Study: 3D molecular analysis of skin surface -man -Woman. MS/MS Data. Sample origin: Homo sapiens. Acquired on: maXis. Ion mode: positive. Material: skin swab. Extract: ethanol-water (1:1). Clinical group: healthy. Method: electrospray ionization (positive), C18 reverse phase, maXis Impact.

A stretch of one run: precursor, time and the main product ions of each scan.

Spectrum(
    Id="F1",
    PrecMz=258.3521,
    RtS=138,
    mz=np.array([107.085, 133.065, 149.128, 163.115, 169.914, 177.116, 183.103, 191.016, 205.088, 221.034, 223.097, 229.072, 239.084, 239.133, 239.158, 241.036, 241.113, 249.760, 256.261]),
    rel_int=np.array([65, 46, 85, 75, 44, 81, 100, 83, 31, 50, 83, 88, 52, 69, 100, 85, 77, 48, 63])
)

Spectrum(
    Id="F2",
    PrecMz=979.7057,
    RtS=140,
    mz=np.array([185.087, 207.062, 209.074, 251.108, 253.063, 319.096, 337.068, 340.941, 344.008, 425.076, 426.977, 444.975, 466.033, 471.396, 501.161, 502.159, 503.194, 619.265, 688.919, 763.532, 766.487, 776.518, 819.032, 836.964, 907.673, 914.111, 922.003, 930.178]),
    rel_int=np.array([15, 14, 13, 9, 16, 13, 16, 11, 19, 12, 10, 11, 14, 12, 100, 42, 10, 13, 10, 19, 14, 13, 12, 10, 10, 10, 10, 11])
)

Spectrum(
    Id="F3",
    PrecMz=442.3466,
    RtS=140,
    mz=np.array([137.131, 145.124, 185.041, 215.060, 216.048, 251.127, 267.127, 283.080, 291.800, 320.167, 364.192, 377.093, 381.146, 383.882, 384.190, 397.149, 399.229, 399.392, 402.125, 414.075, 425.252, 426.151, 440.253, 440.670]),
    rel_int=np.array([61, 60, 58, 52, 89, 56, 34, 58, 50, 74, 69, 100, 50, 48, 44, 19, 50, 18, 56, 26, 90, 45, 40, 61])
)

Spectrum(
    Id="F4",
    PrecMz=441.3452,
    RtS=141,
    mz=np.array([95.027, 141.073, 178.964, 185.054, 204.069, 268.019, 277.712, 310.149, 331.868, 337.207, 338.996, 349.927, 357.227, 423.907, 438.846]),
    rel_int=np.array([76, 100, 71, 52, 59, 84, 10, 67, 36, 71, 52, 36, 46, 33, 46])
)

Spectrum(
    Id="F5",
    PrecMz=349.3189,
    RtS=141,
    mz=np.array([88.019, 123.047, 125.061, 127.036, 136.902, 139.043, 139.981, 153.061, 155.064, 176.058, 182.981, 184.865, 185.084, 185.114, 186.084, 211.078, 224.085, 225.099, 235.064, 257.252, 275.088, 276.112, 285.730, 293.113, 295.147, 315.127, 333.130, 336.210]),
    rel_int=np.array([41, 34, 34, 33, 42, 42, 28, 38, 28, 25, 32, 18, 100, 11, 56, 38, 32, 27, 38, 42, 25, 42, 53, 35, 27, 29, 22, 27])
)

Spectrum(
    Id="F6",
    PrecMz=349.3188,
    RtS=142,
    mz=np.array([95.011, 119.843, 121.990, 154.060, 179.033, 185.081, 197.111, 216.094, 227.038, 249.999, 253.073, 254.103, 255.020, 269.121, 289.205, 291.086, 293.130, 309.154, 311.268, 312.033, 322.828, 329.184, 332.205, 347.141]),
    rel_int=np.array([33, 48, 41, 20, 35, 57, 41, 41, 30, 75, 100, 51, 69, 53, 49, 36, 74, 57, 16, 20, 43, 51, 75, 32])
)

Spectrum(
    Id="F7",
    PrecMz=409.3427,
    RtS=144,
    mz=np.array([227.098, 233.071, 238.049, 268.078, 278.940, 281.071, 319.199, 323.247, 325.160, 339.033, 339.223, 342.224, 351.362, 365.149, 388.257, 401.060]),
    rel_int=np.array([53, 59, 61, 100, 64, 85, 25, 75, 78, 80, 58, 59, 59, 86, 30, 44])
)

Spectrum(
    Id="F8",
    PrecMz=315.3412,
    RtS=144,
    mz=np.array([102.092, 111.047, 155.035, 158.926, 183.984, 197.000, 210.094, 220.998, 223.089, 224.935, 225.051, 227.092, 271.113, 271.884, 277.875, 281.098, 285.092, 295.144, 295.192, 297.164, 299.106, 313.050, 313.082, 313.128, 313.174, 313.198]),
    rel_int=np.array([98, 72, 57, 18, 9, 23, 55, 62, 62, 80, 43, 49, 77, 37, 62, 48, 85, 48, 92, 52, 62, 48, 57, 100, 35, 40])
)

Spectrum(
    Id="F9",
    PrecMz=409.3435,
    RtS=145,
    mz=np.array([122.098, 136.073, 173.082, 179.838, 186.832, 194.919, 208.077, 221.028, 267.086, 278.114, 278.220, 317.091, 318.059, 318.088, 323.226, 325.107, 326.166, 330.970, 332.064, 341.099, 341.956, 348.210, 349.991, 350.844, 377.229, 389.973, 407.185, 407.212]),
    rel_int=np.array([51, 73, 81, 61, 87, 54, 76, 54, 55, 57, 48, 51, 69, 100, 57, 49, 60, 79, 61, 63, 70, 49, 61, 49, 51, 87, 61, 57])
)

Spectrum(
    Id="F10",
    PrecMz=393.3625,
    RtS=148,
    mz=np.array([95.958, 138.093, 167.039, 167.068, 173.059, 195.100, 196.144, 197.078, 200.076, 208.137, 209.074, 221.052, 227.098, 237.125, 242.143, 244.994, 265.132, 286.846, 301.105, 314.320, 316.054, 316.847, 329.148, 330.380, 354.903, 355.260, 370.202, 373.817]),
    rel_int=np.array([62, 73, 95, 50, 47, 47, 62, 53, 100, 53, 45, 58, 44, 62, 61, 53, 64, 71, 45, 44, 68, 67, 67, 59, 65, 53, 41, 56])
)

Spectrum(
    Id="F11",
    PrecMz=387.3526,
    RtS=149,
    mz=np.array([113.059, 119.082, 123.082, 145.840, 159.124, 162.125, 163.110, 174.037, 181.049, 187.093, 196.021, 207.137, 209.137, 225.153, 239.143, 273.145, 319.178, 323.143, 324.992, 327.245, 334.218, 336.087, 355.001, 365.017, 371.230, 373.224, 385.229, 385.291]),
    rel_int=np.array([42, 30, 36, 34, 24, 28, 17, 30, 31, 26, 23, 100, 30, 30, 15, 26, 22, 21, 29, 33, 14, 36, 14, 25, 66, 27, 29, 21])
)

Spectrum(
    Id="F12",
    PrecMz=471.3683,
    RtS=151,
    mz=np.array([98.975, 143.108, 152.889, 166.074, 175.072, 176.106, 181.081, 194.084, 209.083, 234.084, 243.087, 294.939, 320.117, 320.983, 340.831, 355.927, 357.197, 360.922, 364.887, 394.963, 403.955, 407.108, 412.154, 413.262, 426.017, 435.290, 439.164, 469.170]),
    rel_int=np.array([63, 63, 56, 58, 67, 47, 67, 62, 65, 50, 53, 72, 53, 45, 50, 74, 50, 49, 55, 53, 55, 65, 54, 56, 59, 51, 51, 100])
)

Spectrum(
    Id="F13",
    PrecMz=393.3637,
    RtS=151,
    mz=np.array([125.097, 169.056, 185.163, 185.187, 211.061, 233.953, 251.067, 282.077, 282.990, 295.144, 298.016, 305.986, 332.024, 332.224, 333.204, 353.862, 356.194, 357.118, 361.709, 370.194, 391.109]),
    rel_int=np.array([100, 87, 74, 15, 85, 72, 60, 98, 47, 72, 57, 49, 94, 51, 55, 72, 66, 45, 79, 70, 49])
)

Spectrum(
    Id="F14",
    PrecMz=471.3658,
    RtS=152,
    mz=np.array([153.061, 189.020, 205.083, 210.082, 243.082, 257.975, 265.151, 267.111, 300.149, 303.960, 317.063, 319.096, 323.218, 327.115, 357.186, 376.789, 376.970, 384.990, 392.996, 409.001, 417.297, 431.240, 432.799, 432.944, 468.188, 468.253, 469.196, 469.226]),
    rel_int=np.array([89, 75, 100, 71, 64, 65, 76, 40, 51, 87, 13, 89, 38, 64, 60, 69, 35, 56, 76, 49, 33, 82, 65, 44, 40, 67, 38, 84])
)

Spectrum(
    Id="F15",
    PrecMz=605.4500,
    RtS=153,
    mz=np.array([187.112, 228.125, 259.037, 265.135, 265.164, 267.111, 283.147, 301.869, 323.104, 345.105, 349.202, 361.236, 384.452, 406.081, 425.129, 428.142, 445.181, 485.200, 504.659, 511.108, 520.162, 531.148, 537.020, 537.205, 546.040, 551.157, 562.195, 603.233]),
    rel_int=np.array([65, 55, 58, 92, 100, 50, 67, 65, 75, 63, 52, 67, 70, 70, 83, 68, 73, 63, 73, 88, 82, 70, 95, 73, 58, 67, 70, 88])
)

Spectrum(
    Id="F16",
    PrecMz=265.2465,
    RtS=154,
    mz=np.array([95.050, 95.089, 109.071, 121.078, 127.037, 128.068, 151.145, 156.097, 165.062, 175.038, 185.120, 187.129, 189.091, 193.087, 198.102, 201.907, 204.977, 205.034, 212.118, 218.065, 222.065, 228.077, 247.139, 249.069, 249.104, 249.148, 263.069, 263.204]),
    rel_int=np.array([62, 84, 91, 86, 81, 74, 66, 45, 62, 53, 93, 86, 69, 57, 41, 69, 67, 72, 41, 26, 62, 100, 76, 83, 52, 95, 76, 52])
)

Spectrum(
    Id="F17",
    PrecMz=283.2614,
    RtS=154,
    mz=np.array([103.075, 131.014, 137.136, 151.145, 161.093, 167.039, 196.085, 197.062, 199.112, 206.021, 209.083, 213.049, 221.114, 223.098, 227.206, 228.050, 242.082, 251.084, 252.090, 255.094, 259.893, 265.138, 267.291, 281.137, 281.179]),
    rel_int=np.array([54, 32, 38, 37, 45, 42, 33, 40, 40, 61, 27, 48, 45, 36, 34, 58, 100, 54, 59, 39, 22, 39, 18, 89, 38])
)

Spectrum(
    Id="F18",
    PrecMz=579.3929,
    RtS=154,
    mz=np.array([139.048, 159.042, 161.061, 195.078, 205.120, 207.022, 207.994, 239.072, 276.077, 281.135, 289.060, 291.074, 296.099, 321.129, 323.144, 338.140, 346.931, 349.035, 365.158, 417.163, 467.203, 468.947, 489.109, 520.163, 532.139, 551.125, 577.183, 577.241]),
    rel_int=np.array([58, 75, 100, 77, 81, 69, 90, 81, 88, 62, 71, 94, 79, 92, 65, 75, 60, 60, 87, 81, 60, 79, 77, 73, 100, 58, 77, 67])
)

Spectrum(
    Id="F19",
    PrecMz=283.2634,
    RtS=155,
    mz=np.array([104.061, 138.978, 155.067, 158.067, 172.087, 172.973, 181.087, 193.088, 201.020, 211.114, 216.212, 223.098, 223.128, 227.071, 236.082, 239.145, 242.083, 245.992, 247.128, 247.241, 249.880, 251.128, 256.858, 257.260, 265.146, 269.246, 279.150, 281.138]),
    rel_int=np.array([48, 61, 49, 33, 21, 44, 37, 47, 38, 28, 20, 39, 33, 100, 58, 45, 48, 27, 37, 45, 39, 31, 21, 22, 29, 53, 24, 35])
)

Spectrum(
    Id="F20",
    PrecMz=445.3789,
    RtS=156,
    mz=np.array([82.948, 92.882, 112.044, 149.024, 155.107, 159.117, 186.927, 193.088, 199.112, 201.125, 201.142, 217.120, 218.046, 229.116, 230.140, 235.127, 247.131, 248.128, 255.269, 265.087, 265.144, 266.154, 330.142, 353.114, 361.086, 364.907, 398.106, 442.407]),
    rel_int=np.array([7, 8, 7, 6, 6, 6, 7, 6, 6, 14, 6, 6, 8, 6, 8, 6, 33, 6, 10, 6, 100, 39, 7, 9, 6, 6, 6, 7])
)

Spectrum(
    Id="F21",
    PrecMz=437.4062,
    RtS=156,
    mz=np.array([128.835, 192.140, 230.025, 237.003, 237.111, 250.126, 252.065, 265.103, 272.134, 312.924, 333.172, 338.257, 351.098, 351.146, 373.229, 379.099, 381.233, 385.003, 390.146, 397.233, 401.683, 411.122, 432.071]),
    rel_int=np.array([69, 75, 100, 87, 38, 73, 96, 67, 75, 35, 49, 62, 73, 47, 22, 73, 91, 65, 55, 95, 38, 45, 42])
)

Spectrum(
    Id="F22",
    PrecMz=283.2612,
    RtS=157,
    mz=np.array([91.932, 130.960, 156.010, 165.088, 173.093, 179.071, 183.103, 185.033, 186.947, 187.960, 199.008, 200.118, 200.155, 205.066, 205.123, 207.100, 213.192, 223.092, 227.080, 243.930, 246.239, 251.082, 253.904, 257.154, 264.902, 265.143, 279.097, 281.135]),
    rel_int=np.array([21, 43, 20, 33, 35, 32, 42, 32, 41, 40, 24, 37, 40, 29, 25, 30, 20, 33, 39, 32, 13, 39, 36, 33, 31, 60, 37, 100])
)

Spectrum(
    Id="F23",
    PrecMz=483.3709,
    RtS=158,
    mz=np.array([119.052, 133.043, 137.059, 138.067, 153.126, 166.087, 173.077, 191.959, 194.076, 198.178, 241.058, 257.126, 289.048, 314.066, 315.120, 317.133, 323.828, 347.024, 373.075, 385.448, 393.001, 410.025, 423.470, 435.051, 439.182, 441.344, 458.275, 463.182]),
    rel_int=np.array([72, 75, 60, 68, 58, 57, 56, 64, 61, 67, 60, 97, 69, 58, 100, 62, 72, 61, 67, 71, 61, 61, 60, 65, 61, 68, 79, 68])
)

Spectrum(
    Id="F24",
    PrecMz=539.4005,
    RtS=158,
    mz=np.array([110.069, 153.086, 194.942, 199.042, 243.111, 250.072, 255.158, 284.153, 299.947, 335.165, 346.975, 348.144, 359.145, 360.122, 360.205, 368.107, 374.079, 377.153, 383.248, 383.957, 479.254, 484.172, 499.164, 501.126, 505.725, 522.071, 523.181, 531.718]),
    rel_int=np.array([59, 54, 59, 75, 71, 32, 66, 54, 75, 62, 64, 61, 50, 29, 66, 55, 70, 52, 61, 100, 59, 54, 54, 64, 82, 36, 54, 55])
)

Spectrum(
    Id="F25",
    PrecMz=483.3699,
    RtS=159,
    mz=np.array([137.071, 145.070, 151.069, 156.082, 162.080, 167.933, 193.016, 206.071, 239.067, 239.100, 251.132, 267.180, 287.048, 297.103, 315.122, 317.120, 320.164, 342.921, 353.208, 357.066, 373.683, 385.042, 399.413, 400.054, 449.989, 451.189, 467.272, 480.165]),
    rel_int=np.array([35, 53, 35, 37, 42, 37, 37, 37, 44, 43, 68, 43, 37, 57, 100, 40, 37, 37, 44, 38, 34, 38, 44, 35, 38, 38, 40, 37])
)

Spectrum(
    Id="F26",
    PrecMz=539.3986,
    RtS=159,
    mz=np.array([151.055, 188.039, 200.138, 207.997, 227.930, 260.095, 268.020, 283.154, 287.089, 293.121, 321.073, 327.987, 339.015, 344.101, 377.160, 383.213, 391.039, 395.011, 431.956, 442.494, 472.937, 479.781, 480.483, 483.187, 484.180, 485.903, 489.475, 533.169]),
    rel_int=np.array([69, 64, 73, 78, 98, 81, 100, 53, 56, 71, 86, 68, 76, 59, 66, 66, 59, 56, 81, 85, 75, 56, 71, 71, 76, 54, 90, 59])
)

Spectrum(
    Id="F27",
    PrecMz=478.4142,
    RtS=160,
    mz=np.array([103.053, 122.039, 133.054, 137.022, 137.058, 145.048, 151.037, 161.058, 190.874, 198.077, 205.009, 223.110, 224.095, 237.089, 251.074, 282.120, 285.126, 293.135, 297.103, 299.881, 316.125, 327.134, 328.052, 329.152, 357.141, 388.991, 398.126, 464.176]),
    rel_int=np.array([42, 30, 41, 30, 100, 30, 30, 34, 50, 45, 40, 36, 34, 34, 49, 33, 43, 39, 38, 36, 41, 43, 41, 29, 33, 50, 61, 46])
)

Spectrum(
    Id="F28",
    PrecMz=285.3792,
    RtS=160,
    mz=np.array([110.972, 128.968, 130.132, 131.003, 135.116, 146.940, 153.049, 189.124, 207.140, 218.074, 225.016, 225.103, 230.164, 241.216, 247.136, 247.167, 247.242, 251.121, 263.120, 265.038, 265.135, 265.174, 265.255, 267.271, 268.134, 282.997, 283.150, 283.255]),
    rel_int=np.array([28, 28, 28, 26, 33, 26, 28, 22, 40, 31, 20, 20, 26, 34, 34, 23, 21, 21, 40, 24, 27, 22, 22, 28, 22, 30, 100, 24])
)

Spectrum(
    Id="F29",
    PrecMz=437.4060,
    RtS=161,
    mz=np.array([74.899, 145.060, 164.075, 181.111, 194.878, 213.075, 227.896, 250.081, 291.080, 293.063, 305.173, 322.082, 346.997, 349.046, 349.147, 355.237, 367.107, 369.050, 371.018, 377.995, 395.015, 395.802, 418.143, 418.204, 419.128, 421.155]),
    rel_int=np.array([94, 74, 94, 74, 92, 47, 72, 83, 30, 58, 60, 53, 34, 51, 72, 43, 23, 83, 75, 19, 68, 45, 66, 47, 100, 68])
)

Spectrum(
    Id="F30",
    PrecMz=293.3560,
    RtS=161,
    mz=np.array([100.089, 119.043, 130.969, 142.122, 159.082, 160.133, 161.133, 189.014, 201.025, 203.153, 233.086, 235.068, 235.135, 243.030, 255.813, 272.074, 273.034, 273.215, 274.031, 277.119, 291.019, 291.118, 291.230]),
    rel_int=np.array([40, 30, 43, 33, 37, 100, 33, 33, 41, 43, 60, 19, 37, 47, 15, 53, 39, 15, 45, 39, 30, 43, 36])
)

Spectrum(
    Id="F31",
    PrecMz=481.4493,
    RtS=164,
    mz=np.array([110.037, 137.059, 168.008, 175.083, 177.066, 181.052, 185.076, 191.077, 203.053, 209.094, 222.073, 255.052, 266.085, 275.142, 285.112, 292.096, 305.072, 310.083, 313.107, 315.122, 327.119, 341.114, 382.939, 391.121, 400.212, 405.696, 421.302, 466.218]),
    rel_int=np.array([46, 100, 52, 46, 53, 48, 49, 46, 55, 61, 47, 54, 60, 46, 49, 47, 62, 61, 55, 72, 58, 59, 74, 56, 58, 61, 53, 67])
)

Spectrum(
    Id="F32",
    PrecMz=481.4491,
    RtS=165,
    mz=np.array([116.105, 137.061, 138.071, 205.847, 207.870, 218.062, 220.106, 224.971, 244.032, 247.035, 257.074, 257.128, 266.140, 273.092, 298.112, 303.093, 309.053, 315.122, 316.129, 319.039, 378.788, 379.997, 393.031, 393.106, 403.207, 421.183, 445.075, 449.148]),
    rel_int=np.array([86, 64, 56, 78, 56, 52, 64, 77, 67, 100, 83, 69, 55, 50, 63, 69, 64, 72, 58, 66, 53, 61, 72, 55, 64, 61, 55, 59])
)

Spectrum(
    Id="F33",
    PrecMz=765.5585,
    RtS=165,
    mz=np.array([173.061, 177.050, 248.981, 327.133, 332.086, 373.036, 398.446, 405.191, 417.146, 422.078, 441.146, 484.087, 492.172, 509.601, 516.854, 531.023, 553.177, 587.179, 591.367, 593.221, 623.039, 632.556, 643.973, 675.158, 720.430, 720.734, 746.577, 758.361]),
    rel_int=np.array([75, 69, 97, 54, 63, 58, 56, 66, 56, 71, 78, 64, 71, 66, 63, 56, 68, 75, 71, 76, 83, 58, 73, 76, 59, 61, 100, 64])
)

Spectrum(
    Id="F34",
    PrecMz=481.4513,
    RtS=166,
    mz=np.array([137.056, 150.890, 170.986, 207.096, 217.078, 239.090, 241.091, 248.030, 251.177, 252.064, 257.134, 269.072, 282.996, 285.119, 317.119, 339.135, 343.156, 381.068, 390.683, 393.134, 405.015, 407.108, 411.068, 442.187, 463.172, 479.100, 479.221, 479.745]),
    rel_int=np.array([100, 32, 57, 53, 46, 65, 75, 49, 32, 79, 72, 46, 54, 65, 57, 44, 65, 57, 66, 72, 46, 51, 57, 32, 49, 38, 71, 51])
)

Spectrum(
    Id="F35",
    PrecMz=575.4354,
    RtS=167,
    mz=np.array([124.990, 131.053, 144.055, 145.045, 185.076, 202.124, 243.138, 256.994, 259.062, 261.988, 267.137, 287.094, 294.027, 299.054, 312.040, 370.787, 373.228, 393.130, 399.145, 411.173, 425.097, 427.094, 447.656, 459.040, 496.733, 531.133, 541.112, 573.241]),
    rel_int=np.array([53, 48, 73, 68, 63, 77, 68, 62, 67, 72, 100, 68, 52, 62, 70, 60, 62, 60, 85, 60, 88, 67, 48, 72, 78, 47, 52, 68])
)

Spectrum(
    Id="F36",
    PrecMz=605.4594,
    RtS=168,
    mz=np.array([120.961, 145.153, 151.083, 173.066, 250.077, 250.112, 275.002, 283.144, 295.017, 313.007, 321.927, 332.078, 337.100, 365.221, 379.027, 413.061, 422.417, 491.143, 498.024, 499.321, 521.174, 559.150, 592.208, 602.025, 602.191, 602.230, 603.124, 603.222]),
    rel_int=np.array([82, 76, 73, 80, 93, 82, 91, 69, 67, 100, 67, 67, 76, 76, 93, 76, 80, 84, 69, 89, 96, 67, 71, 67, 69, 89, 71, 69])
)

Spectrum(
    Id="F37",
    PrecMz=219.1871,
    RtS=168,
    mz=np.array([76.109, 89.981, 103.053, 122.133, 128.065, 145.063, 150.873, 156.938, 157.062, 158.084, 159.046, 159.089, 160.079, 163.079, 169.058, 180.904, 186.076, 188.085, 188.855, 189.093, 191.101, 192.115, 201.090, 207.021, 208.010, 213.124, 217.105, 217.151]),
    rel_int=np.array([30, 49, 35, 58, 38, 72, 38, 26, 31, 47, 30, 34, 42, 29, 45, 49, 30, 31, 38, 33, 35, 42, 38, 40, 37, 39, 100, 43])
)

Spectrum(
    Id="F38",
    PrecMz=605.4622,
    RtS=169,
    mz=np.array([167.067, 181.051, 189.049, 190.060, 197.066, 237.091, 255.102, 295.089, 297.157, 307.076, 347.188, 366.100, 421.174, 424.201, 456.115, 501.034, 514.034, 515.158, 519.154, 527.630, 529.176, 532.298, 537.175, 546.196, 561.155, 589.354, 595.806, 602.195]),
    rel_int=np.array([51, 69, 84, 64, 93, 55, 73, 56, 95, 75, 58, 82, 53, 89, 75, 55, 89, 53, 76, 91, 82, 82, 73, 100, 76, 73, 53, 100])
)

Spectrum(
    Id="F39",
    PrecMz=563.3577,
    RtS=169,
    mz=np.array([135.847, 182.984, 220.989, 222.019, 222.067, 235.849, 253.056, 267.114, 274.026, 280.957, 302.850, 305.175, 309.168, 317.246, 347.096, 365.091, 369.010, 412.012, 417.267, 455.036, 455.138, 474.281, 484.116, 499.352, 503.585, 518.025, 543.294, 552.914]),
    rel_int=np.array([46, 71, 54, 42, 49, 45, 51, 42, 45, 57, 43, 100, 75, 52, 70, 43, 65, 54, 51, 64, 46, 41, 64, 48, 48, 43, 43, 46])
)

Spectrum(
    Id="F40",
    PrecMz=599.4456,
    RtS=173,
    mz=np.array([115.048, 127.067, 129.051, 157.150, 197.086, 205.049, 217.122, 219.107, 251.120, 268.168, 277.131, 291.069, 305.095, 321.113, 364.115, 401.131, 406.088, 413.272, 417.149, 442.149, 479.547, 495.044, 500.072, 500.210, 506.738, 540.149, 554.660, 555.114]),
    rel_int=np.array([66, 75, 87, 69, 64, 63, 61, 87, 70, 64, 69, 63, 72, 66, 63, 75, 75, 73, 72, 73, 67, 100, 66, 64, 64, 63, 64, 63])
)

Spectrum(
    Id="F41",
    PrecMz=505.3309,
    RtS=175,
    mz=np.array([98.066, 127.123, 139.040, 181.050, 181.128, 191.067, 197.057, 213.181, 237.005, 266.099, 269.960, 286.183, 311.125, 330.152, 351.136, 359.236, 361.060, 389.243, 397.218, 423.098, 424.032, 426.876, 432.664, 461.121, 491.194, 491.767, 500.298, 502.446]),
    rel_int=np.array([54, 88, 59, 76, 63, 63, 72, 63, 60, 68, 53, 53, 93, 90, 68, 65, 65, 76, 53, 63, 59, 76, 60, 71, 56, 62, 100, 59])
)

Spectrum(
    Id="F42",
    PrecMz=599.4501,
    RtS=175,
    mz=np.array([172.111, 173.058, 187.073, 187.890, 205.048, 219.105, 263.089, 280.037, 281.971, 282.031, 301.103, 310.018, 333.169, 360.928, 375.093, 389.094, 396.992, 397.063, 404.160, 404.192, 406.195, 407.126, 417.095, 417.201, 424.098, 435.165, 498.928, 597.306]),
    rel_int=np.array([98, 84, 65, 84, 100, 85, 67, 69, 69, 84, 67, 64, 84, 73, 64, 82, 71, 69, 69, 64, 85, 73, 62, 82, 85, 82, 91, 62])
)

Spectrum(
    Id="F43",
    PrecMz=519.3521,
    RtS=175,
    mz=np.array([110.976, 144.109, 152.109, 169.019, 173.058, 181.042, 218.984, 219.096, 219.945, 237.161, 238.029, 273.051, 291.021, 313.028, 315.939, 334.063, 337.205, 343.154, 346.069, 366.998, 380.139, 392.036, 463.110, 466.078, 487.057, 503.298, 504.200, 507.490]),
    rel_int=np.array([56, 77, 77, 88, 79, 74, 75, 70, 72, 60, 79, 86, 63, 70, 100, 58, 61, 75, 98, 75, 61, 89, 74, 60, 58, 65, 70, 100])
)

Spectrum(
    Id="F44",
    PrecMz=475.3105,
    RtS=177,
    mz=np.array([91.059, 120.124, 137.004, 150.084, 177.094, 181.053, 199.076, 210.017, 211.112, 212.073, 227.117, 265.117, 278.078, 279.144, 280.999, 289.045, 315.076, 323.109, 323.248, 324.147, 342.196, 368.111, 379.029, 379.107, 402.761, 436.359, 473.200, 473.240]),
    rel_int=np.array([89, 72, 87, 94, 100, 72, 56, 78, 77, 80, 55, 52, 80, 64, 75, 61, 61, 52, 56, 48, 64, 55, 77, 72, 55, 50, 72, 56])
)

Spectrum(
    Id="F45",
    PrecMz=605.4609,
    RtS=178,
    mz=np.array([194.069, 219.131, 249.982, 259.054, 265.045, 285.131, 294.012, 295.176, 302.067, 319.115, 321.031, 323.138, 339.067, 351.181, 353.104, 353.201, 369.063, 433.061, 459.827, 470.335, 476.075, 494.980, 505.139, 525.250, 545.023, 562.210, 567.355, 592.675]),
    rel_int=np.array([100, 83, 62, 66, 71, 72, 78, 62, 72, 64, 62, 66, 66, 71, 59, 76, 78, 67, 67, 66, 86, 64, 66, 76, 64, 60, 71, 100])
)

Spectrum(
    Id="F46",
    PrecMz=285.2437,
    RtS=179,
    mz=np.array([114.955, 117.092, 143.034, 151.046, 193.086, 199.096, 204.031, 207.098, 221.082, 223.105, 224.125, 226.108, 229.122, 243.167, 245.008, 247.130, 249.227, 265.127, 265.246, 267.152, 268.109, 283.135]),
    rel_int=np.array([50, 48, 21, 61, 100, 58, 68, 74, 79, 42, 53, 63, 60, 65, 81, 69, 73, 55, 50, 63, 18, 61])
)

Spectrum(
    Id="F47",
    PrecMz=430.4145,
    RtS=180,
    mz=np.array([99.043, 115.039, 123.118, 147.050, 159.060, 167.988, 182.152, 208.024, 209.075, 215.106, 216.120, 217.121, 247.080, 257.075, 258.126, 265.849, 309.867, 310.028, 314.179, 321.159, 330.971, 347.213, 348.356, 361.960, 392.086, 411.190, 425.397, 428.357]),
    rel_int=np.array([42, 25, 26, 32, 28, 31, 36, 35, 25, 26, 100, 29, 25, 27, 27, 25, 34, 31, 32, 26, 34, 41, 32, 27, 46, 25, 27, 27])
)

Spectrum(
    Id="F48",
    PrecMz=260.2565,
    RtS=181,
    mz=np.array([104.962, 107.086, 109.101, 159.015, 160.058, 167.141, 171.102, 172.059, 180.815, 191.934, 210.872, 212.035, 213.239, 222.122, 226.066, 227.165, 228.177, 240.071, 242.144, 243.096, 245.142, 258.132, 258.200, 258.248]),
    rel_int=np.array([68, 64, 37, 48, 42, 53, 40, 25, 39, 34, 38, 30, 52, 17, 36, 100, 33, 55, 48, 46, 53, 62, 17, 50])
)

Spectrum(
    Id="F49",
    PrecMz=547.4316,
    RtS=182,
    mz=np.array([115.094, 133.025, 136.069, 142.922, 181.050, 189.103, 191.106, 198.002, 199.028, 205.121, 226.060, 248.001, 267.152, 295.132, 301.127, 325.090, 327.156, 330.993, 397.662, 415.329, 436.134, 475.146, 483.165, 491.114, 499.181, 526.500, 544.203, 544.707]),
    rel_int=np.array([55, 58, 61, 76, 97, 73, 53, 68, 87, 85, 48, 47, 68, 56, 100, 56, 81, 47, 64, 60, 81, 71, 48, 68, 79, 52, 50, 84])
)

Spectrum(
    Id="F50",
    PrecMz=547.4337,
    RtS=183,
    mz=np.array([129.100, 161.059, 181.050, 192.059, 197.082, 264.162, 271.092, 274.104, 280.126, 282.084, 301.105, 325.793, 327.152, 337.084, 340.939, 352.113, 359.292, 391.149, 452.174, 456.305, 456.513, 473.526, 493.153, 509.989, 528.154, 529.165, 532.153, 545.183]),
    rel_int=np.array([72, 79, 72, 74, 74, 61, 53, 70, 77, 100, 63, 58, 74, 61, 60, 75, 35, 58, 49, 54, 68, 54, 67, 63, 51, 42, 53, 65])
)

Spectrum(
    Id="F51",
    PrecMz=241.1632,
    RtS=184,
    mz=np.array([87.103, 105.076, 113.062, 120.050, 134.104, 141.068, 142.145, 155.088, 161.100, 166.925, 167.110, 177.027, 181.043, 183.099, 203.071, 205.084, 221.112, 235.106, 239.080, 241.164]),
    rel_int=np.array([61, 74, 95, 68, 76, 95, 82, 56, 69, 76, 52, 63, 81, 73, 26, 100, 45, 84, 47, 77])
)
